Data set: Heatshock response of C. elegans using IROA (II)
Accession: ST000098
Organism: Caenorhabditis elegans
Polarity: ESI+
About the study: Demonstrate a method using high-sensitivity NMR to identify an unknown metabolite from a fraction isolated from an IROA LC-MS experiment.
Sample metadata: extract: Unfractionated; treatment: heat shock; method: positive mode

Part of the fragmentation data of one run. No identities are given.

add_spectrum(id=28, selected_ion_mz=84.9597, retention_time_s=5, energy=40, MZ=[56.9652,71.9521,84.9598], int=[46,92,100])

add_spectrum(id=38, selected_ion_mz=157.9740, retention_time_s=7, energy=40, MZ=[56.9426,70.9420,72.9373,88.9321,89.9400,90.9478,96.9720,113.9638,130.9666,141.9588], int=[20,12,100,17,12,16,11,83,17,12])

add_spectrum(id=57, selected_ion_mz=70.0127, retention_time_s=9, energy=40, MZ=[53.0026,56.9652,67.5102], int=[68,98,100])

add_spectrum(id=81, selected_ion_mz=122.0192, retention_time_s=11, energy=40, MZ=[84.9597,86.9929,102.9703,122.0193], int=[100,5,6,28])

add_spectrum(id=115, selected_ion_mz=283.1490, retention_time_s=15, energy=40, MZ=[57.0702,84.9597,114.9614,116.9662,192.9106,197.8909,208.8831,226.8940,236.8777], int=[4,7,100,7,4,5,31,30,7])

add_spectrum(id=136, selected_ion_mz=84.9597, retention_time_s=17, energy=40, MZ=[56.9651,71.9520,84.9597], int=[42,95,100])

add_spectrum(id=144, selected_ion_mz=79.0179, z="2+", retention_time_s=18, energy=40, MZ=[53.0026,56.9651,58.5049,63.9979,67.5100,76.5152,79.0217,88.5335], int=[6,100,36,5,73,30,8,5])

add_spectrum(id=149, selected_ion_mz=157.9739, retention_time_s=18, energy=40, MZ=[56.9425,70.9419,72.9372,74.9528,88.9321,89.9399,90.9477,113.9637,130.9665,141.9587], int=[20,9,100,9,16,12,16,82,16,11])

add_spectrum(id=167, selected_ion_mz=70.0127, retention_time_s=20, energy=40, MZ=[53.0026,56.9652,67.5101], int=[32,100,83])

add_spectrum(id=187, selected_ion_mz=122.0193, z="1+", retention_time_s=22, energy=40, MZ=[84.9597,86.9928,102.9703,122.0192], int=[100,5,6,26])

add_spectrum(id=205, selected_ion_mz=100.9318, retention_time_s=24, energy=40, MZ=[56.9651,58.0290,60.0446,60.9867,69.0336,78.9970,79.0179,80.9927,84.9596,99.0033], int=[88,100,69,49,88,57,67,45,61,84])

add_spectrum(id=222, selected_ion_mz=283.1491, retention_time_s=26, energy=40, MZ=[57.0703,84.9598,114.9614,116.9662,190.8720,197.8907,208.8830,226.8941,236.8776,254.8889], int=[4,6,100,6,4,4,28,26,6,4])

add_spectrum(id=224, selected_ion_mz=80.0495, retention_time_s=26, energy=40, MZ=[53.0026,56.9651,60.9581,80.0495], int=[7,100,4,32])

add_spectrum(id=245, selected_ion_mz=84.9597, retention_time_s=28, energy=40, MZ=[56.9652,71.9519,84.9597], int=[39,85,100])

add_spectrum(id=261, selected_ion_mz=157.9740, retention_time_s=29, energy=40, MZ=[56.9425,70.9419,72.9372,88.9321,89.9399,90.9477,113.9638,130.9666,131.9744,141.9588], int=[21,9,100,18,13,19,82,17,11,10])

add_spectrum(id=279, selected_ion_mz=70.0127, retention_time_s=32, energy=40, MZ=[53.0026,56.9651,58.5048,67.5100], int=[49,100,53,84])

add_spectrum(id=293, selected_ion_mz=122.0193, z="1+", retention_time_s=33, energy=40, MZ=[84.9597,86.9927,102.9703,122.0193], int=[100,5,7,30])

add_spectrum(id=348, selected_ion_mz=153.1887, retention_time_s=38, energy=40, MZ=[61.0755,75.0909,76.0942,78.1018,118.1322,119.1356,135.1587,136.1622,153.1886], int=[6,18,100,8,8,21,4,12,9])

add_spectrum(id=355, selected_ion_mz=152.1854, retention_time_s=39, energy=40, MZ=[61.0754,74.0875,75.0909,76.0942,78.1018,118.1322,119.1356,135.1588,136.1621], int=[6,6,22,100,7,8,20,5,11])

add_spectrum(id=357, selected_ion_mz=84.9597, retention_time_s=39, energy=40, MZ=[56.9651,71.9520,84.9597], int=[45,100,96])

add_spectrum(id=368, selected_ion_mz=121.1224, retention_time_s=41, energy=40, MZ=[84.9597,102.9704,119.0899], int=[100,5,4])

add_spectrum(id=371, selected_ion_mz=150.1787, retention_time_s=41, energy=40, MZ=[72.0809,73.0842,74.0875,75.0909,76.0943,84.9597,117.1289,118.1322,134.1555,135.1588], int=[20,15,57,100,97,23,24,28,16,16])

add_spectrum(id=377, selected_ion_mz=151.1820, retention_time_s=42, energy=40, MZ=[61.0754,74.0875,75.0909,76.0942,78.1018,117.1289,118.1322,119.1356,135.1588,136.1622], int=[6,13,50,100,8,6,19,13,10,8])

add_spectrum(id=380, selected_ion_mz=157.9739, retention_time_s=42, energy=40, MZ=[56.9426,70.9419,72.9372,88.9321,89.9399,90.9477,113.9638,130.9666,131.9744,141.9587], int=[20,10,100,14,13,17,81,16,10,10])

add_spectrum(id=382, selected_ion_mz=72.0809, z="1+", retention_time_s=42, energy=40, MZ=[72.0808], int=[100])

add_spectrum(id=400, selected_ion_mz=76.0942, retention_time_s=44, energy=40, MZ=[58.0654,74.0601,74.0875,74.0963,76.0942], int=[1,1,4,1,100])

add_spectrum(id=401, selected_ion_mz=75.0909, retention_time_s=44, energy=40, MZ=[58.0654,59.0682,73.0842,75.0909], int=[4,2,36,100])

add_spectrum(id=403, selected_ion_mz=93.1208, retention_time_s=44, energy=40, MZ=[75.0909,76.0942], int=[21,100])

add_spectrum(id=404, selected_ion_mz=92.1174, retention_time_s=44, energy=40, MZ=[73.0842,74.0875,75.0909,76.0942], int=[7,7,23,100])

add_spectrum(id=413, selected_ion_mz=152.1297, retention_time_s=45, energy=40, MZ=[61.0755,74.0875,75.0909,76.0942,78.1018,88.0943,89.0976,118.1322,119.1356,136.1622], int=[6,6,22,100,7,5,18,9,21,12])

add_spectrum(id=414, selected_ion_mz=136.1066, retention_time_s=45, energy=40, MZ=[73.0753,74.0786,74.9529,88.0943,89.0976,118.1323,118.9427,119.1357,121.0874,136.1065], int=[19,38,17,25,100,32,21,75,17,39])

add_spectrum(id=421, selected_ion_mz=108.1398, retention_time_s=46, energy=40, MZ=[70.9798,71.0622,72.9372,74.0866,88.9902,89.0727,89.0975,90.1098,90.9477,91.1132], int=[6,9,13,5,12,17,12,24,9,100])

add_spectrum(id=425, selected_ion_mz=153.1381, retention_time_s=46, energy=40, MZ=[61.0754,75.0909,76.0942,78.1018,88.0942,89.0975,118.1321,119.1356,136.1065,136.1622], int=[6,19,100,8,5,20,8,21,6,11])

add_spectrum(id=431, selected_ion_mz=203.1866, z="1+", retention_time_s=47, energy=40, MZ=[72.0809,73.0842,112.1122,115.0867,116.0900,129.1388,132.1134,186.1602,187.1641,203.1873], int=[100,18,16,97,26,8,7,15,8,8])

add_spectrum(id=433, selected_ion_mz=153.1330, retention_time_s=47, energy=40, MZ=[61.0755,75.0910,76.0943,78.1019,88.0943,89.0976,118.1324,119.1357,136.1065,136.1623], int=[6,19,100,7,5,24,8,22,4,12])

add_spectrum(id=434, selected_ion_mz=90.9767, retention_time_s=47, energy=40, MZ=[72.0809,73.0842,74.0876,75.0910,89.0976], int=[100,39,21,61,11])

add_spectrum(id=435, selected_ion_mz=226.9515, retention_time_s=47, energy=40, MZ=[90.9767], int=[100])

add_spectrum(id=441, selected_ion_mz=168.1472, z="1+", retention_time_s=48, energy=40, MZ=[50.5860,52.1753,76.0941,76.9276,91.6306,168.1472], int=[2,1,4,2,2,100])

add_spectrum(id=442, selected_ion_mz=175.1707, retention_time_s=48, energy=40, MZ=[68.9322,75.0667,87.9488,106.9503,173.1633,175.1707], int=[2,2,2,2,4,100])

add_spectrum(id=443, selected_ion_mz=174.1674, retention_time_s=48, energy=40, MZ=[72.0809,91.9183,96.8928,106.9504,174.1675], int=[4,4,4,8,100])

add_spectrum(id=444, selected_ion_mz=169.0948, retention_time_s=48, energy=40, MZ=[70.9160,76.0942,79.0960,98.8915,169.0954], int=[37,77,36,38,100])

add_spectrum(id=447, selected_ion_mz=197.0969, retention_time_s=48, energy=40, MZ=[63.0912,76.0943,88.0942,89.0976,118.1317,121.1238,122.1274,136.1065,195.0899,197.0970], int=[1,3,2,6,1,1,2,2,2,100])

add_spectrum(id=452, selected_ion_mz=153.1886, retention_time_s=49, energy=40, MZ=[75.0910,76.0943,78.1019,88.0943,89.0976,118.1323,119.1357,136.1065,136.1622,153.1887], int=[19,100,7,6,26,8,20,8,12,10])

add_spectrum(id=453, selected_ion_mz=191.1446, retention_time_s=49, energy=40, MZ=[72.0809,73.0842,122.9246,124.9227], int=[7,5,100,20])

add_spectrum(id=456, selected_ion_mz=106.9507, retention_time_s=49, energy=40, MZ=[60.0447,61.0481,68.9824,86.9928,88.9902,89.0729,89.0976,90.1100,91.1133,105.0030], int=[23,6,19,8,5,7,18,35,100,6])

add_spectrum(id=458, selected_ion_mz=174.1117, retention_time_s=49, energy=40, MZ=[53.9202,98.9841,106.9506,172.1595], int=[59,75,100,90])

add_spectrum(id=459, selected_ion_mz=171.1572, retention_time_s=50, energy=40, MZ=[96.9218,107.9599,112.8958,114.8932,169.0949,169.1507,171.1573], int=[11,5,29,11,19,100,49])

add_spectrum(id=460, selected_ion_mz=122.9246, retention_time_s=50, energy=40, MZ=[51.9248,61.9311,74.0786,86.9924,88.9775,121.0877,122.9243], int=[12,14,100,17,14,30,16])

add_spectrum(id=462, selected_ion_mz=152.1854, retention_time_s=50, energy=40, MZ=[61.0755,74.0875,75.0909,76.0943,78.1018,89.0976,118.1323,119.1357,135.1589,136.1622], int=[6,6,21,100,7,16,9,20,5,10])

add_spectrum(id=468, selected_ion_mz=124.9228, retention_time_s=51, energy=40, MZ=[73.3284,81.6690,91.6286,122.9243], int=[38,41,78,100])

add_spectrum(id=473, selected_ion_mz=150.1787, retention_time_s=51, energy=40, MZ=[72.0809,73.0842,74.0876,75.0909,76.0943,88.0943,117.1289,118.1322,134.1556,135.1588], int=[21,15,62,100,97,23,23,29,12,15])

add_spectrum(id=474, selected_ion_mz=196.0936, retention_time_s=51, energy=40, MZ=[75.0909,76.0943,89.0976,103.0858,104.0891,105.0926,136.1065,137.0686,138.0526,179.0903], int=[20,100,36,26,23,50,19,22,22,22])

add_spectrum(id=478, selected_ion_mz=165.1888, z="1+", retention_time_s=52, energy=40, MZ=[61.0755,73.0753,74.0786,75.0909,76.0943,87.0909,88.0942,89.0976,92.1174,104.1166], int=[14,21,94,82,100,13,80,48,83,20])

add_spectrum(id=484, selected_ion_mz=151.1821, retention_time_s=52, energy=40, MZ=[74.0876,75.0910,76.0943,87.0546,88.0579,88.0943,89.0976,118.1323,119.1357,135.1588], int=[13,48,100,19,34,14,28,18,14,9])

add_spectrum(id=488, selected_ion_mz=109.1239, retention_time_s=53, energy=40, MZ=[61.0753,62.0878,63.0911,107.1171,109.1238], int=[1,3,12,7,100])

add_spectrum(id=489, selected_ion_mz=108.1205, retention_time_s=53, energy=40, MZ=[61.0753,62.0878,63.0911,106.1138,108.1205], int=[2,9,25,5,100])

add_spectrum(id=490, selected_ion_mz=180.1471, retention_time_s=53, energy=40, MZ=[61.0593,72.0719,73.0753,74.0786,76.0942,117.1038,120.0841,121.0875,135.1144,164.1126], int=[63,5,23,100,7,6,14,50,19,11])

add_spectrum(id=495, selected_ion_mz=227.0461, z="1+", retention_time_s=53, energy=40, MZ=[104.1070,105.1104,106.1137,107.1171,108.1205,109.1238], int=[87,31,6,9,41,100])

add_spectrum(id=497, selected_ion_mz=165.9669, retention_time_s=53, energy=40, MZ=[61.0755,73.0752,74.0787,75.0910,76.0943,88.0943,89.0976,92.1175,94.1301,104.1166], int=[15,16,95,76,100,74,61,70,22,20])

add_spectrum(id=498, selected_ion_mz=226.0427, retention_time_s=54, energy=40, MZ=[104.1071,105.1104,107.1171,108.1205,109.1238], int=[100,29,11,45,92])

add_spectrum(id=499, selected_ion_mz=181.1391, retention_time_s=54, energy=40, MZ=[61.0593,73.0753,74.0786,76.0944,117.1039,120.0840,121.0874,135.1143,164.1125,181.1391], int=[49,17,100,5,7,9,44,18,10,23])

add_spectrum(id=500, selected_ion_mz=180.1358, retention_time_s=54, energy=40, MZ=[61.0593,73.0753,74.0786,76.0943,120.0841,121.0875,134.1110,135.1143,164.1126,180.1359], int=[67,23,100,7,14,50,7,19,11,9])

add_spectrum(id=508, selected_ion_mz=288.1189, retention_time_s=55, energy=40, MZ=[88.0943,89.0976,90.1100,91.1133,108.1205,109.1239,168.1327,169.1360,225.0319,226.0353], int=[6,28,11,32,38,91,11,30,32,100])

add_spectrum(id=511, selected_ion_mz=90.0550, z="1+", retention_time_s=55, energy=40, MZ=[59.0595,72.0807,73.0471,88.0578,90.0550], int=[7,24,27,33,100])

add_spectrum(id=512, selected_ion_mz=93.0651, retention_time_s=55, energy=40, MZ=[75.0909,76.0943,80.0623,91.0580,91.0637,93.0651], int=[25,73,5,30,7,100])

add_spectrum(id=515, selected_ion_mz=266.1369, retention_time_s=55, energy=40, MZ=[63.0911,90.1099,91.1132,107.1171,108.1205,109.1238,127.0066,188.0867,189.0901], int=[6,5,13,4,38,100,25,5,12])

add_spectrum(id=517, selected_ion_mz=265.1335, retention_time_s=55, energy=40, MZ=[63.0911,90.1099,91.1133,107.1172,108.1205,109.1239,126.0033,127.0066,188.0869,189.0902], int=[6,7,14,10,47,100,4,24,6,13])

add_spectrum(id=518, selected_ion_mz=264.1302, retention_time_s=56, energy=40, MZ=[63.0911,90.1100,91.1133,107.1172,108.1206,109.1239,126.0034,127.0067,188.0870,189.0903], int=[5,8,12,15,59,100,5,27,8,12])

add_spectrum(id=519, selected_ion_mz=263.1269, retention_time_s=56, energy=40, MZ=[90.1099,107.1172,108.1205,109.1239,126.0033,127.0067,140.0683,145.0851,188.0869,189.0902], int=[13,35,100,55,10,23,8,8,13,8])

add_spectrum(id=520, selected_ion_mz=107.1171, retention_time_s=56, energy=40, MZ=[59.0599,73.0470,88.0579,89.0509,89.0701,90.0542,90.0735,91.0575,105.1105,107.1171], int=[22,23,58,16,12,44,31,100,33,33])

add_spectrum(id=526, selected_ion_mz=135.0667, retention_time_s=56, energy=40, MZ=[75.0909,87.0545,87.0820,88.0579,99.0635,102.0735,116.0900,119.1001,120.1035,135.0667], int=[8,36,9,100,11,19,11,23,7,13])

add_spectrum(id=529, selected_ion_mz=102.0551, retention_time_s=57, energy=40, MZ=[56.0498,57.0532,59.0680,74.0237,84.0445,85.0284,85.0478,87.0441,100.0757,102.0550], int=[38,8,13,6,100,6,24,6,11,11])

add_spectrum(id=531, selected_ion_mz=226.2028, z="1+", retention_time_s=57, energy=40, MZ=[104.1071,105.1105,106.1138,107.1171,108.1205,109.1239], int=[100,31,5,10,48,95])

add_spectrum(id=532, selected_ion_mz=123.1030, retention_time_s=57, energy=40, MZ=[60.0721,61.0754,61.0799,62.0514,62.0833,77.0702,121.0964,123.1031], int=[1,4,2,2,7,1,8,100])

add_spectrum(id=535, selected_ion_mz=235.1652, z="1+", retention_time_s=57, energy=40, MZ=[118.0863,119.0897], int=[100,16])

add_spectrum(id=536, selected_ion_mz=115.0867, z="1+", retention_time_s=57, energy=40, MZ=[55.0546,56.0579,70.0653,71.0686,72.0809,73.0397,73.0842,98.0601,99.0635,115.0867], int=[22,9,36,5,56,5,12,100,29,27])

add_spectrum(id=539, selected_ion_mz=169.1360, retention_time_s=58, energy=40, MZ=[62.0878,63.0911,88.0386,89.0418,106.0492,106.1048,107.0525,107.1082,167.1293,169.1360], int=[8,37,3,12,10,4,57,11,3,100])

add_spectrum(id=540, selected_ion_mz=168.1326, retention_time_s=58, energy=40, MZ=[62.0878,63.0911,88.0385,89.0418,106.0491,106.1048,107.0525,107.1082,168.1327], int=[17,68,5,22,22,6,100,22,92])

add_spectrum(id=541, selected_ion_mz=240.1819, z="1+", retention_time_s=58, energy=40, MZ=[118.0863,119.0898,121.0964,122.0998,123.1031], int=[100,18,10,42,76])

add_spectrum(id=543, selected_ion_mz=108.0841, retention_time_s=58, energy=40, MZ=[60.0721,61.0755,63.0911,91.0576], int=[15,100,9,7])

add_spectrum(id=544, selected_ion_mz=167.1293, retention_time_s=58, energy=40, MZ=[62.0878,63.0911,76.0943,88.0386,89.0419,106.0492,106.1049,107.0525,107.1082,167.1294], int=[28,72,6,9,23,38,14,100,21,38])

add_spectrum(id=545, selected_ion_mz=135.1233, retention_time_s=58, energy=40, MZ=[75.0910,76.0943,88.0579,99.0635,102.0736,103.0769,116.0901,118.0968,119.1002,120.1035], int=[25,48,47,28,56,70,33,20,70,100])

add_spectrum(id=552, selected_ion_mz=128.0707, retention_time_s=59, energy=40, MZ=[82.0652,83.0606,83.0685,84.0445,84.0809,112.1122,128.0707], int=[76,7,18,100,13,6,43])

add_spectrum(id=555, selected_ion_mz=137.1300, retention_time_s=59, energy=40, MZ=[59.0679,62.0833,75.0909,76.0943,88.0577,89.0977,102.0736,103.0769,119.1001,120.1034], int=[6,5,10,46,10,5,22,82,23,100])

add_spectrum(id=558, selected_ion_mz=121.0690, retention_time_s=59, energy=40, MZ=[60.0447,73.0753,74.0786,103.0769,119.0896], int=[8,25,100,4,12])

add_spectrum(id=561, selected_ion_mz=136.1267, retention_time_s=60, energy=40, MZ=[61.0756,62.0833,75.0910,76.0944,87.0821,88.0579,102.0737,103.0770,119.1003,120.1035], int=[15,16,11,46,12,33,25,73,29,100])

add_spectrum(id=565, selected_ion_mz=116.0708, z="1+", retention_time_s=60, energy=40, MZ=[70.0653,71.0686,116.0707], int=[100,21,32])

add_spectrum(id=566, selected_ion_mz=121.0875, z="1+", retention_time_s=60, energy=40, MZ=[73.0753,74.0786,121.0876], int=[25,100,35])

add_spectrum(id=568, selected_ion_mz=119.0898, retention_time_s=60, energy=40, MZ=[70.0653,71.0687,72.0720,73.0753,74.0787,117.0741,119.0896], int=[11,45,35,88,100,15,7])

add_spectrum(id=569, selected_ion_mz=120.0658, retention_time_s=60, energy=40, MZ=[72.0720,73.0753,74.0786,118.0862], int=[9,31,100,6])

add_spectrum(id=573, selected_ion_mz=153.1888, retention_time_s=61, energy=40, MZ=[63.0911,76.0943,87.0546,88.0579,89.0976,90.0542,91.0576,106.0685,119.1358,135.0668], int=[45,62,32,100,33,15,92,27,13,17])

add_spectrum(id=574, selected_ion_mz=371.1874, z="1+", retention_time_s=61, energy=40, MZ=[63.0354,73.0471,88.0386,89.0419,101.0420,102.0454,115.0487,132.0559,133.0592,151.0699], int=[9,9,41,100,10,19,9,11,18,15])

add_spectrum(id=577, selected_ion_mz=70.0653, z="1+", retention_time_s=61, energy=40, MZ=[68.0497,70.0653], int=[1,100])

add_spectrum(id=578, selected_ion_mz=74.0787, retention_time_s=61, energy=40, MZ=[56.0499,57.0338,57.0533,72.0631,72.0720,72.0809,74.0787], int=[2,1,1,1,6,2,100])

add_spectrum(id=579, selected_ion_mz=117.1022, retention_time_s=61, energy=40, MZ=[70.0653,71.0686,72.0720], int=[100,26,4])

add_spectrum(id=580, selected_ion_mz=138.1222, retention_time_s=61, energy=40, MZ=[61.0755,62.0833,74.0787,76.0943,102.0734,103.0770,119.1005,120.1036,121.0874,138.1222], int=[12,15,4,11,2,18,3,21,3,100])

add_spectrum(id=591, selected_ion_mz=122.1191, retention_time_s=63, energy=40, MZ=[73.0754,74.0787,120.0844], int=[11,100,5])

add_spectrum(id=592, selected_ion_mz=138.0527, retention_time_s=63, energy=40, MZ=[61.0756,62.0833,74.0787,74.9530,76.0944,89.0977,90.0284,103.0770,118.9429,120.1036], int=[11,13,10,11,25,9,100,42,12,53])

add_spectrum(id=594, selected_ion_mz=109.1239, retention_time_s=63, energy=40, MZ=[60.0722,61.0755,62.0514,62.0878,63.0911,68.0497,90.0736,91.0576,107.1172,109.1239], int=[2,27,2,4,12,8,4,4,7,100])

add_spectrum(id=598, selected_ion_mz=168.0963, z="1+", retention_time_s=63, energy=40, MZ=[59.0600,74.0787,102.0736,103.0770,120.0842,121.0875,149.0826,150.0859], int=[4,4,23,100,7,31,5,18])

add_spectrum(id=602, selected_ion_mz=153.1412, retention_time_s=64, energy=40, MZ=[76.0943,87.0546,88.0579,89.0977,90.0817,91.0576,105.0652,106.0686,135.0668,153.1414], int=[42,33,100,32,13,23,12,25,16,17])

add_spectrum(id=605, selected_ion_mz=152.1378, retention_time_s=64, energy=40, MZ=[76.0942,86.0511,87.0544,88.0578,89.0975,91.0575,103.0768,105.0651,106.0684,135.0665], int=[43,14,41,100,29,11,33,16,30,19])

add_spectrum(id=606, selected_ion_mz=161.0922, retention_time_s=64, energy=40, MZ=[70.0652,84.0444,98.0601,99.0634,115.0880,116.0706,117.0740,144.0655,145.0690], int=[5,4,100,17,5,37,6,20,4])

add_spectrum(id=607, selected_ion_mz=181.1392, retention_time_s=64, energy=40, MZ=[61.0592,72.0629,72.9371,73.0752,74.0785,90.0734,116.0801,119.0718,121.0873,181.1388], int=[26,100,9,9,50,10,28,10,21,11])

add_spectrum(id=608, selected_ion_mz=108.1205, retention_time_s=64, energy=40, MZ=[60.0721,61.0754,62.0513,62.0877,63.0910,68.0496,90.0734,91.0575,106.1137,108.1204], int=[9,56,8,8,24,5,7,10,6,100])

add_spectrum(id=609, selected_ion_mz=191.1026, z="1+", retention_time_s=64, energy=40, MZ=[68.0496,69.0529,74.0600,84.0808,86.0600,100.0756,110.0600,111.0634,114.0549,128.0705], int=[100,17,9,8,15,9,62,24,22,10])

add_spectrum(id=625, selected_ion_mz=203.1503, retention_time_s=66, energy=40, MZ=[70.0652,99.0738,113.0813,114.0847,115.0880,157.0985,158.1019,160.0900,161.0934,162.0967], int=[5,5,14,88,100,14,28,7,35,29])

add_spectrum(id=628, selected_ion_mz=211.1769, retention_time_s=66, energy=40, MZ=[73.0753,74.0705,74.0786,76.0942,91.0970,120.0843,121.0874,164.1490,165.1521,211.1769], int=[21,22,100,14,58,15,72,14,34,31])

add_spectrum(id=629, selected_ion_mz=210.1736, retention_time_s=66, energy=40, MZ=[73.0752,74.0705,74.0786,91.0970,115.0880,120.0840,121.0874,164.1485,165.1524,210.1737], int=[23,27,100,64,18,20,81,18,34,23])

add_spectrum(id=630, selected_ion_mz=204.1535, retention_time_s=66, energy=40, MZ=[100.0772,114.0847,115.0880,158.1019,159.1053,161.0934,162.0968], int=[4,34,100,13,14,13,32])

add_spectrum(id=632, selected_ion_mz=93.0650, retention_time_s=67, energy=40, MZ=[62.0513,72.9371,74.0874,75.0909,76.0942,91.0491,91.0578,93.0650], int=[5,5,4,40,100,7,14,86])

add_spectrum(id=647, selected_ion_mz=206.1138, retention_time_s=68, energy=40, MZ=[100.0771,114.0847,115.0880,158.1018,159.1052,161.0934,162.0967], int=[5,18,100,7,17,6,33])

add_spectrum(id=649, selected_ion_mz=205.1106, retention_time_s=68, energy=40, MZ=[100.0773,114.0849,115.0882,158.1022,159.1055,161.0936,162.0970], int=[5,25,100,9,18,10,31])

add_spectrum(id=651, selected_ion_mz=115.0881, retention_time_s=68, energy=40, MZ=[70.0653,71.0687,115.0882], int=[100,5,7])

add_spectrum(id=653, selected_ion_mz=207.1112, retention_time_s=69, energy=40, MZ=[100.0773,114.0849,115.0882,158.1022,159.1055,162.0970], int=[5,10,100,4,18,31])

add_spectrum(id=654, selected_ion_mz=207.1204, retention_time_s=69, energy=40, MZ=[100.0772,114.0849,115.0882,158.1021,159.1055,162.0970], int=[5,10,100,4,19,31])

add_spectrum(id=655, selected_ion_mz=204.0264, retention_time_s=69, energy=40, MZ=[100.0773,113.0815,114.0848,115.0882,157.0987,158.1022,159.1055,161.0936,162.0970], int=[5,6,47,100,5,18,13,18,32])

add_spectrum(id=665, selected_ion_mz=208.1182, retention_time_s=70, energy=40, MZ=[100.0772,115.0881,159.1054,162.0968], int=[5,100,19,29])
